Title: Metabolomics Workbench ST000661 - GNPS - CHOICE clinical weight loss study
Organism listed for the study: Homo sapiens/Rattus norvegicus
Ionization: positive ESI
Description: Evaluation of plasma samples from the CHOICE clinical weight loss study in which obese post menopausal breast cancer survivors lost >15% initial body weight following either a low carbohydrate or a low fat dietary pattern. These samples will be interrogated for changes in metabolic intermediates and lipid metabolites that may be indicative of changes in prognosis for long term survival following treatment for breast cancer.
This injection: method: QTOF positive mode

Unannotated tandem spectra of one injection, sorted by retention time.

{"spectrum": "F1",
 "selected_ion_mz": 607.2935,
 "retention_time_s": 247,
 "peaks": [[607.288, 23], [589.049, 41], [503.057, 4], [413.268, 100], [413.043, 11], [371.057, 33], [301.146, 13], [217.016, 48], [195.040, 13]]}

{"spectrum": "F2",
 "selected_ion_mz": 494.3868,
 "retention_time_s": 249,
 "peaks": [[494.383, 100], [476.349, 29], [453.326, 14], [453.186, 10], [431.352, 7], [388.326, 6], [348.957, 6], [195.034, 19], [134.978, 6]]}

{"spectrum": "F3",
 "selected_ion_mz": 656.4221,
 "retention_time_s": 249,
 "peaks": [[656.421, 70], [639.336, 2], [639.319, 2], [639.300, 5], [625.182, 2], [615.203, 6], [596.401, 1], [596.129, 1], [462.394, 67], [444.382, 29], [427.355, 8], [349.308, 2], [309.050, 3], [255.227, 2], [203.102, 3], [196.044, 4], [195.036, 100], [178.085, 2], [165.087, 2], [151.075, 1], [116.968, 8]]}

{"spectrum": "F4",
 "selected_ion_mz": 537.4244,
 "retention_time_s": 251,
 "peaks": [[537.423, 100], [520.252, 2], [491.241, 2], [477.214, 5], [433.014, 2], [417.148, 3], [392.050, 2], [375.300, 8], [371.060, 3], [355.086, 1], [326.967, 6], [281.053, 5], [238.996, 1], [195.034, 23], [116.967, 6], [59.082, 5], [59.063, 29]]}

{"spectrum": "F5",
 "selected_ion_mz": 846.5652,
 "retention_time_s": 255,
 "peaks": [[846.568, 94], [828.559, 100], [805.401, 2], [663.506, 1], [661.621, 7], [184.073, 27]]}

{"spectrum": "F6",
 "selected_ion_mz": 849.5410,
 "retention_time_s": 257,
 "peaks": [[849.540, 100], [831.575, 7], [831.563, 1], [819.454, 3], [720.427, 2], [720.393, 1], [664.334, 9], [664.298, 1], [628.422, 1], [608.260, 26], [590.253, 2], [576.504, 3], [575.522, 3], [552.513, 2], [514.220, 7], [484.218, 2], [219.174, 5], [217.157, 1], [195.035, 3], [184.072, 4], [163.115, 3]]}

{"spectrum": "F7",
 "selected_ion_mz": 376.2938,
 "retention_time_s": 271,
 "peaks": [[376.293, 100], [374.274, 16], [372.259, 3], [341.262, 5], [315.995, 3], [293.126, 1]]}

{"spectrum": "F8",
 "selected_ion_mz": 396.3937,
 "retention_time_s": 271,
 "peaks": [[396.388, 21], [379.215, 7], [338.365, 2], [338.346, 10], [303.304, 1], [261.148, 1], [249.077, 3], [201.043, 4], [195.033, 2], [149.022, 19], [121.031, 2], [111.122, 1], [84.083, 1], [71.097, 2], [71.085, 1], [59.090, 2], [59.064, 100], [58.902, 2], [57.072, 2]]}

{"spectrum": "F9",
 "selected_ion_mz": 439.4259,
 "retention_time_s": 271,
 "peaks": [[439.426, 12], [379.304, 4], [376.300, 63], [374.271, 11], [361.322, 11], [361.311, 4], [338.373, 11], [338.341, 31], [321.311, 14], [121.103, 2], [102.091, 100], [60.054, 4]]}

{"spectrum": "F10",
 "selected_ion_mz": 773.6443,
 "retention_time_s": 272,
 "peaks": [[773.647, 63], [436.310, 100], [436.200, 2], [434.942, 2], [394.299, 2], [376.288, 12], [184.071, 1]]}

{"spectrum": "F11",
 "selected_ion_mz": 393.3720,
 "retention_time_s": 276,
 "peaks": [[393.372, 98], [376.258, 37], [375.371, 5], [352.040, 3], [333.324, 3], [310.161, 8], [302.183, 2], [279.155, 10], [267.267, 3], [265.109, 3], [265.095, 7], [261.159, 3], [252.139, 2], [237.062, 3], [232.985, 2], [208.068, 3], [199.145, 11], [195.036, 17], [167.032, 11], [151.031, 4], [150.027, 12], [149.024, 100], [137.135, 2], [121.026, 2], [116.966, 3], [115.075, 6], [113.134, 11], [109.102, 93], [83.086, 2], [81.071, 6], [79.058, 2], [71.088, 7], [69.069, 3], [67.056, 17], [57.072, 3], [55.058, 2]]}

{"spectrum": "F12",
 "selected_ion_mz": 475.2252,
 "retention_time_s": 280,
 "peaks": [[475.228, 65], [441.985, 18], [431.027, 3], [419.164, 100], [418.187, 5], [418.160, 22], [417.164, 10], [415.039, 5], [414.999, 5], [414.967, 12], [414.945, 18], [414.920, 3], [412.895, 3], [363.109, 3], [363.098, 13], [362.190, 6], [355.871, 3], [355.010, 3], [348.953, 5], [339.885, 5], [311.041, 4], [280.092, 1], [278.898, 6], [256.967, 13], [237.081, 8], [196.036, 2], [195.036, 10], [147.021, 3], [116.966, 4]]}

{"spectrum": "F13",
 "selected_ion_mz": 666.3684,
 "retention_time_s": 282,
 "peaks": [[666.369, 93], [621.311, 100], [565.247, 8], [509.185, 13], [453.124, 3], [433.155, 3], [335.178, 2], [279.114, 2], [271.205, 1], [223.051, 2]]}

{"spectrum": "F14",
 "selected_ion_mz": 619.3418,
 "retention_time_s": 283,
 "peaks": [[565.242, 100], [563.156, 40], [509.176, 57], [431.136, 35]]}

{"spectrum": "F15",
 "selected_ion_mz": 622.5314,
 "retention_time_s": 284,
 "peaks": [[620.345, 9], [566.251, 65], [565.248, 20], [510.189, 100], [509.186, 53], [454.127, 38], [453.123, 27], [434.159, 16], [433.155, 13], [398.065, 9], [397.061, 8], [378.095, 4], [377.092, 4], [336.182, 27], [335.178, 21], [321.030, 4], [298.129, 4], [297.125, 5], [280.118, 22], [279.115, 25], [272.210, 20], [271.206, 16], [244.998, 4], [244.178, 3], [243.175, 3], [242.199, 3], [241.063, 5], [224.056, 15], [223.052, 23], [216.147, 8], [215.144, 9], [214.167, 3], [213.164, 3], [205.042, 3], [159.081, 4], [147.117, 3]]}

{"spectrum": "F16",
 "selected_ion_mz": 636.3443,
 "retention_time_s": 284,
 "peaks": [[623.349, 10], [623.318, 100], [621.335, 10], [621.314, 65], [621.248, 10], [618.002, 15], [567.241, 19], [511.196, 56], [511.179, 32], [510.179, 14], [455.136, 98], [454.133, 82], [453.122, 35], [435.154, 30], [433.159, 21], [399.063, 16], [398.063, 16], [378.094, 12], [321.032, 18], [298.132, 11], [281.126, 21], [280.129, 21], [280.115, 37], [273.213, 27], [272.208, 20], [271.207, 35], [244.998, 10], [241.061, 11], [225.057, 63], [224.056, 60], [223.054, 69], [216.145, 30], [215.140, 9], [214.160, 9], [160.081, 17], [148.122, 10]]}

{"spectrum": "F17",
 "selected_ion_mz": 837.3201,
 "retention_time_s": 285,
 "peaks": [[837.322, 88], [777.242, 3], [643.290, 100], [217.018, 24], [184.077, 2]]}

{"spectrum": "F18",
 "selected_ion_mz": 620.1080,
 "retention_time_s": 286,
 "peaks": [[565.250, 12], [509.188, 100], [433.153, 22], [415.149, 16], [335.170, 24], [279.115, 36]]}

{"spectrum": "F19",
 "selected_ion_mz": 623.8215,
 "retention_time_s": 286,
 "peaks": [[621.362, 5], [621.327, 4], [567.255, 95], [566.251, 26], [512.490, 3], [511.190, 100], [510.190, 44], [509.190, 13], [455.129, 32], [454.125, 22], [453.122, 5], [435.164, 10], [434.181, 5], [434.155, 11], [399.061, 6], [398.064, 8], [337.185, 10], [336.184, 13], [335.175, 7], [322.031, 4], [281.119, 5], [280.117, 16], [279.122, 4], [279.112, 8], [273.210, 4], [272.208, 9], [243.172, 4], [242.070, 5], [241.076, 5], [224.056, 19], [223.053, 15], [216.147, 6], [215.145, 3], [207.046, 4], [148.120, 6], [57.073, 4]]}

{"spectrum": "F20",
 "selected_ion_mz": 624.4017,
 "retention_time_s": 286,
 "peaks": [[568.256, 98], [567.255, 34], [512.196, 100], [511.191, 70], [510.190, 14], [456.134, 21], [455.130, 28], [454.127, 8], [436.159, 8], [435.162, 8], [400.069, 4], [399.066, 8], [398.063, 5], [338.189, 10], [337.183, 10], [336.179, 9], [335.176, 7], [281.122, 9], [280.117, 14], [279.115, 6], [274.217, 4], [273.209, 5], [272.210, 9], [271.204, 6], [242.199, 4], [226.060, 4], [225.057, 10], [224.054, 15], [223.053, 14], [216.145, 4]]}

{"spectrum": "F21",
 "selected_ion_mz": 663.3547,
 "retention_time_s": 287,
 "peaks": [[663.357, 24], [623.308, 4], [622.313, 100], [622.124, 2], [621.306, 49], [603.356, 8], [566.261, 12], [566.242, 5], [565.248, 16], [543.322, 2], [511.191, 7], [510.220, 1], [510.189, 24], [509.184, 27], [483.317, 4], [455.122, 2], [454.127, 3], [453.125, 8], [435.165, 1], [336.178, 2], [335.175, 7], [297.125, 2], [280.116, 5], [279.114, 5], [272.229, 1], [272.207, 1], [271.204, 4], [241.195, 1], [224.055, 1], [223.072, 2], [223.048, 5], [159.080, 1]]}

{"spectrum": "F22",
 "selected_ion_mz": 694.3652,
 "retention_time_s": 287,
 "peaks": [[653.435, 1], [634.144, 4], [625.640, 3], [622.319, 6], [622.305, 2], [621.354, 1], [621.311, 100], [621.232, 2], [579.572, 2], [579.539, 62], [565.262, 8], [509.214, 2], [509.198, 4], [453.134, 1], [453.117, 1], [433.159, 1], [433.138, 1], [407.257, 3], [279.111, 5], [271.203, 1], [74.107, 1], [74.096, 3]]}

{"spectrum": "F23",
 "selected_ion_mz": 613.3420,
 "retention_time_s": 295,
 "peaks": [[448.993, 4], [356.068, 1], [282.048, 1], [281.053, 4], [232.982, 2], [197.201, 1], [195.035, 100], [116.970, 7]]}

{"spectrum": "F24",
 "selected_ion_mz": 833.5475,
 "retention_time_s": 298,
 "peaks": [[833.539, 100], [816.514, 16], [788.517, 7], [773.403, 8], [773.344, 3], [773.301, 3], [770.513, 5], [760.451, 2], [650.547, 6], [648.314, 3], [639.156, 9], [616.172, 15], [598.325, 3], [552.334, 6], [352.195, 8], [324.120, 1], [220.176, 2], [219.175, 18], [184.078, 5], [184.071, 10], [163.109, 1], [59.065, 2]]}

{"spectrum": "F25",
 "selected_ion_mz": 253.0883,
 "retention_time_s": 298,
 "peaks": [[253.089, 9], [195.036, 100], [159.014, 1], [152.989, 3], [134.979, 7], [116.968, 76], [114.954, 4], [88.938, 3], [59.064, 43]]}

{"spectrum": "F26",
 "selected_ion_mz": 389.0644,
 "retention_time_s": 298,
 "peaks": [[389.066, 4], [371.056, 17], [329.008, 2], [195.036, 100], [152.989, 2], [134.979, 4], [116.968, 32]]}

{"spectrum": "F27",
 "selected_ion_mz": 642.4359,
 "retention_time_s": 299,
 "peaks": [[642.445, 75], [625.423, 24], [625.404, 100], [505.389, 18], [505.348, 36], [111.045, 3], [105.076, 11]]}

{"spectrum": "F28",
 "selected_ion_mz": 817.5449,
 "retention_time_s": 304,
 "peaks": [[817.553, 100], [800.521, 18], [799.577, 1], [799.543, 2], [799.521, 1], [782.543, 1], [757.414, 1], [744.463, 26], [697.519, 2], [688.399, 39], [632.578, 1], [632.336, 13], [623.391, 2], [623.208, 1], [582.353, 4], [576.274, 6], [526.291, 13], [508.269, 1], [470.259, 1], [470.233, 8], [364.187, 6], [346.175, 2], [308.122, 2], [219.175, 22], [217.158, 1], [203.139, 1], [196.038, 1], [195.037, 4], [185.077, 1], [184.072, 5], [179.107, 5], [163.110, 5]]}

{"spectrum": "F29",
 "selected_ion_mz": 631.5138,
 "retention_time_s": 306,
 "peaks": [[631.519, 25], [614.513, 2], [614.492, 35], [572.380, 100], [571.373, 15], [571.305, 3], [571.163, 8], [569.184, 5], [530.451, 8], [528.346, 5], [515.269, 4], [512.416, 8], [426.401, 7], [376.261, 87], [369.236, 3], [358.265, 4], [358.248, 25], [357.065, 4], [342.283, 4], [323.126, 3], [302.186, 11], [195.035, 4], [146.984, 2], [116.974, 3], [104.107, 10], [59.062, 3]]}

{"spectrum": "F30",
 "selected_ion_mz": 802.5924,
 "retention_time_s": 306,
 "peaks": [[802.595, 71], [784.587, 100], [782.096, 1], [743.469, 1], [617.540, 1], [608.465, 27], [590.456, 2], [184.073, 24]]}

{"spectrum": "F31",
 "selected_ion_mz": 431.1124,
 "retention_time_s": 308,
 "peaks": [[431.107, 7], [371.039, 1], [237.081, 100], [195.036, 64], [152.987, 2], [134.978, 3], [116.968, 18]]}

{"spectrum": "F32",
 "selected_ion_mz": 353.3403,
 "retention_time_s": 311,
 "peaks": [[353.344, 56], [335.137, 1], [311.012, 10], [294.009, 3], [293.202, 6], [293.160, 1], [293.039, 1], [293.004, 69], [292.079, 1], [285.279, 4], [270.108, 13], [251.009, 3], [250.994, 10], [232.984, 100], [232.942, 1], [198.125, 3], [197.111, 3], [195.036, 7], [190.908, 4], [165.133, 3], [148.889, 31], [146.873, 28], [127.088, 8], [116.967, 4], [84.084, 1], [69.074, 17], [59.064, 1], [58.072, 1]]}

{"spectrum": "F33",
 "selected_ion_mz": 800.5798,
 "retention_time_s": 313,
 "peaks": [[800.574, 100], [798.019, 1], [783.510, 3], [782.607, 1], [782.558, 2], [782.527, 2], [782.476, 1], [744.489, 1], [741.457, 3], [724.534, 1], [688.415, 1], [681.441, 2], [651.418, 1], [641.511, 1], [617.455, 2], [600.515, 1], [599.503, 1], [565.346, 3], [564.342, 2], [504.289, 1], [503.286, 1], [445.224, 2], [444.221, 2], [347.181, 1], [346.177, 1], [282.038, 1], [220.176, 1], [219.185, 1], [219.173, 1], [217.160, 1], [185.077, 1], [184.072, 14]]}

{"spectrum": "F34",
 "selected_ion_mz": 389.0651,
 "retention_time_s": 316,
 "peaks": [[389.065, 6], [371.054, 16], [329.007, 1], [195.036, 100], [152.990, 2], [134.978, 4], [116.968, 34]]}

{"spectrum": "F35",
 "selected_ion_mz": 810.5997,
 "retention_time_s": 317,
 "peaks": [[810.593, 100], [792.593, 15], [751.425, 3], [725.548, 11], [723.553, 2], [666.474, 3], [651.529, 1], [625.524, 5], [616.176, 57], [612.332, 1], [572.182, 1], [557.168, 6], [542.486, 1], [541.480, 2], [540.465, 1], [498.141, 1], [483.122, 2], [341.317, 1], [184.072, 17]]}

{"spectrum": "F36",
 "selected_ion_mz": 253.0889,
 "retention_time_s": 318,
 "peaks": [[253.089, 10], [195.036, 100], [152.988, 3], [134.979, 5], [116.968, 74], [114.952, 3], [88.938, 3], [59.064, 45]]}

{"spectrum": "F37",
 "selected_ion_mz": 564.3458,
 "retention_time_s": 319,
 "peaks": [[564.344, 100], [562.569, 9], [467.274, 1], [346.203, 9], [346.176, 39], [303.164, 4], [260.164, 30], [219.174, 65], [217.173, 1], [217.159, 3], [203.144, 3], [203.125, 1], [195.032, 1]]}

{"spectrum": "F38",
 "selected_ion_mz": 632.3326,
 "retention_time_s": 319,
 "peaks": [[632.331, 100], [614.173, 21], [572.333, 15], [520.208, 33], [293.003, 14], [260.170, 14], [232.984, 14], [163.113, 42], [137.060, 2]]}

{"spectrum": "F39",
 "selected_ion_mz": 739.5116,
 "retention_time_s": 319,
 "peaks": [[739.515, 100], [721.573, 5], [721.545, 20], [680.455, 9], [680.433, 27], [545.214, 6], [503.283, 3], [501.263, 3], [184.074, 4]]}

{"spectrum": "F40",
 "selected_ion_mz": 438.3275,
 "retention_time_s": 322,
 "peaks": [[438.324, 20], [378.304, 37], [195.039, 100], [171.068, 6], [149.023, 76], [60.085, 4], [59.077, 11], [59.072, 18]]}
